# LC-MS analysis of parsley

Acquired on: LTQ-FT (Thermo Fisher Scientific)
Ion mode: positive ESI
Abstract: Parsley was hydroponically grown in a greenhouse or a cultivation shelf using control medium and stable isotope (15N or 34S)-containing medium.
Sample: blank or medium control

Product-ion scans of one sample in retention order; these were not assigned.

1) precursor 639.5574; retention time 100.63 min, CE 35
249.116 90
325.245 71
369.324 121
371.323 218
389.308 289
406.822 202
411.262 99
465.276 87
523.291 66
579.327 161
581.279 171
603.417 80
611.349 214
621.414 999

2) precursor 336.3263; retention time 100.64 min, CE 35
134.847 175
167.985 76
195.055 239
203.931 72
208.950 118
226.179 84
260.181 114
261.085 141
265.251 167
293.337 80
308.299 148
318.312 999
319.173 352
320.150 72

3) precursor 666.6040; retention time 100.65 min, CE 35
388.133 73
474.095 162
548.735 93
553.292 83
562.715 75
574.393 79
592.346 105
606.422 231
610.307 216
630.336 161
631.882 88
634.310 251
648.497 999
649.669 154

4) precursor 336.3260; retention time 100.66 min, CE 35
121.160 92
123.065 82
170.057 87
194.069 157
221.109 112
223.249 156
260.125 96
276.144 90
278.270 77
290.245 117
292.125 104
301.376 450
318.165 999
319.308 733

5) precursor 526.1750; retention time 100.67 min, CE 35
325.882 90
351.275 167
420.172 98
437.162 125
465.457 215
466.420 195
467.444 131
476.882 226
489.122 314
490.086 113
494.270 132
507.361 999
508.435 751
509.393 457

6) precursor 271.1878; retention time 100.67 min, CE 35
87.112 138
102.013 268
110.922 154
148.884 131
178.974 124
198.802 205
201.037 521
209.152 192
214.938 131
227.967 124
243.299 591
253.206 999
254.205 254
254.969 153

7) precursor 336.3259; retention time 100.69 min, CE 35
175.015 179
178.079 196
195.048 174
209.070 160
221.924 120
236.112 261
238.025 194
263.070 165
277.182 120
301.368 199
308.052 165
318.278 776
319.317 999
332.404 212

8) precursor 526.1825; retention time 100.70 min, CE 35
281.300 128
337.342 128
353.233 190
438.352 120
463.207 128
465.204 221
467.365 156
477.449 131
479.585 163
489.407 119
494.027 116
507.243 999
508.261 636
509.346 759

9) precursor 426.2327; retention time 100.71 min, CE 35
173.115 86
246.264 175
311.093 91
361.198 128
365.450 221
366.248 95
368.138 100
370.446 230
379.189 210
384.300 161
389.661 203
390.728 191
407.342 999
408.284 910

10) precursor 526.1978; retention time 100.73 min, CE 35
353.186 150
407.471 124
438.292 166
452.252 137
465.494 118
467.495 149
468.420 213
469.322 120
479.956 125
489.564 151
490.518 153
507.263 999
508.377 575
509.292 542

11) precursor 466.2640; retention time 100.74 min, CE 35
306.162 136
318.162 60
377.918 176
401.360 91
406.316 201
407.450 180
408.332 276
420.200 175
422.472 62
429.270 178
430.527 161
437.215 81
447.377 411
448.374 999

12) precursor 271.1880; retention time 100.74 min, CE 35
143.090 199
156.906 209
158.053 208
161.107 384
187.173 607
200.934 435
215.155 711
217.221 243
224.217 233
225.133 999
243.105 467
252.772 807
254.888 193
258.214 201

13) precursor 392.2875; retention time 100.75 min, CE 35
121.087 64
123.128 87
166.958 66
217.044 133
223.007 86
248.092 146
263.327 61
290.154 50
304.236 123
312.234 53
320.212 71
344.387 90
348.654 174
374.426 999

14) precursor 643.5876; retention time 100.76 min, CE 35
338.332 170
437.235 150
558.456 174
570.485 189
581.424 307
582.570 148
583.542 164
585.807 192
586.562 406
600.498 150
608.391 190
616.543 282
626.660 999
627.553 247

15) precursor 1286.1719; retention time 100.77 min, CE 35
391.810 356
525.065 471
785.396 310
788.257 999
823.476 402
999.748 264
1007.922 520
1035.970 878
1094.590 405
1109.432 904
1188.033 425
1195.999 864
1206.998 286
1267.987 366

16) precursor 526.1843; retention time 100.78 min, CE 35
270.798 143
274.230 198
353.187 297
393.262 176
394.214 136
409.134 183
438.400 207
459.428 142
466.256 149
476.379 217
481.091 170
507.479 752
508.380 790
509.228 999

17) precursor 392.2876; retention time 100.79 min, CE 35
152.086 37
195.242 47
205.070 108
238.110 44
258.125 56
278.039 141
292.337 78
319.935 44
330.191 39
336.346 42
348.383 124
350.365 37
355.942 63
374.305 999

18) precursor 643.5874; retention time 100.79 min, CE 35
281.150 105
335.304 103
394.322 119
434.277 183
461.198 118
469.434 128
506.456 116
514.612 127
532.103 130
536.231 118
582.430 124
584.610 325
600.622 318
626.649 999

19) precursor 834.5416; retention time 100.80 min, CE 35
261.229 161
313.305 501
335.351 353
539.282 305
561.256 183
573.556 789
591.327 822
745.515 105
781.469 206
798.878 107
799.492 360
815.944 92
816.692 169
817.362 999

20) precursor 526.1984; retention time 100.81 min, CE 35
283.040 83
393.348 133
428.328 80
437.439 83
451.476 112
465.324 101
467.337 88
474.976 77
477.466 104
490.542 86
494.493 84
507.377 999
508.402 629
509.365 556

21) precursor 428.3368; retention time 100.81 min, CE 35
162.970 243
185.873 232
206.212 220
222.966 210
260.906 247
286.018 667
301.336 471
315.031 999
316.101 274
336.235 864
381.709 360
409.491 926
410.486 527
411.158 212

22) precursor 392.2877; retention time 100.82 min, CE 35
135.134 183
151.082 95
163.985 78
179.106 71
190.155 222
213.957 104
232.275 89
244.298 140
307.169 117
332.287 108
333.163 162
336.234 77
350.409 99
374.188 999

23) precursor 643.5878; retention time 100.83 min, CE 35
398.179 269
431.349 165
540.028 162
551.461 171
556.559 234
570.691 234
585.449 224
586.695 325
599.914 318
608.807 199
612.336 154
616.842 174
626.682 999
627.488 527

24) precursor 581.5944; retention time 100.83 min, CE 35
282.342 123
335.255 133
393.242 110
435.170 170
449.381 271
451.084 133
461.370 155
493.458 220
507.415 145
519.569 156
521.372 799
523.346 264
545.456 170
563.502 999

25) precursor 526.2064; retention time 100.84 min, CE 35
195.058 141
296.273 125
407.434 127
437.204 223
438.354 194
465.480 341
466.422 164
467.200 214
477.318 236
479.190 210
489.365 133
507.426 999
508.463 841
509.278 857

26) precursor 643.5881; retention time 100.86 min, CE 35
276.833 122
352.377 116
367.019 129
437.389 115
451.393 130
491.566 144
555.473 245
581.515 191
583.396 131
585.570 533
597.568 178
599.490 306
607.457 193
625.377 999

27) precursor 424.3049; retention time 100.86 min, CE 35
162.996 83
171.978 100
209.113 100
278.340 140
306.331 117
347.331 261
367.182 158
368.056 177
378.389 244
382.161 92
388.147 83
404.683 232
406.262 999
407.266 403

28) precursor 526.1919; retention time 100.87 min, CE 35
351.166 116
367.130 90
380.013 154
424.429 100
459.421 112
463.560 82
466.382 125
468.271 383
471.365 108
476.253 81
489.368 115
507.442 696
508.529 999
509.367 576

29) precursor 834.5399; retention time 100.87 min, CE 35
261.257 109
313.319 732
335.281 391
539.300 426
561.237 528
573.507 999
591.317 795
774.620 103
781.422 172
798.954 152
799.628 313
816.018 130
816.688 190
817.300 960

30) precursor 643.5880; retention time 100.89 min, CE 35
335.355 234
336.404 193
371.383 163
495.344 166
511.369 147
543.347 149
555.453 557
569.133 191
581.557 152
582.889 157
585.590 769
599.561 826
625.588 999
626.560 226
